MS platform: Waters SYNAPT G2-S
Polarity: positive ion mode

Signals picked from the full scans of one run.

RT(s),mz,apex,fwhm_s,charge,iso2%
196,751.1175,3.1e3,80,-,-
196,429.2378,2.5e3,54,-,-
196,572.3660,2.4e3,25,-,-
196,740.0707,2.1e3,101,-,-
196,644.3739,1.7e3,38,-,-
196,695.1572,1.4e3,52,-,-
196,769.0867,1.3e3,51,-,-
196,194.0527,1.1e3,73,-,-
196,596.2079,1.0e3,38,-,-
196,533.3405,8.8e2,30,-,-
201,550.3253,4.5e3,35,1,-
201,550.3835,3.3e3,30,-,-
201,552.3986,2.8e3,26,-,-
201,685.2283,2.0e3,111,-,-
201,786.3158,1.5e3,72,-,-
205,567.3223,6.1e3,30,-,-
205,591.3224,5.2e3,30,1,-
205,526.3263,5.0e3,30,-,-
205,487.2768,4.2e3,25,-,-
205,547.2194,4.2e3,30,-,-
205,523.2190,3.7e3,30,-,-
205,507.2455,3.2e3,21,-,-
205,538.3830,2.9e3,21,-,-
205,531.2438,2.1e3,30,-,-
205,783.1452,1.9e3,123,-,-
205,576.3390,1.2e3,25,-,-
205,528.3418,1.0e3,25,-,-
210,707.1271,5.6e3,127,-,-
210,501.2346,4.3e3,26,-,-
210,503.2501,4.1e3,38,-,-
210,119.0351,2.8e3,21,-,-
210,396.1880,2.6e3,16,-,-
210,700.1801,2.2e3,84,-,-
210,537.1622,1.8e3,292,-,-
210,798.5207,1.6e3,33,-,-
210,474.1453,1.5e3,186,-,-
210,588.3415,1.3e3,30,-,-
214,483.2457,5.4e3,68,1,-
214,548.3080,5.3e3,30,-,-
214,595.2081,3.2e3,63,-,-
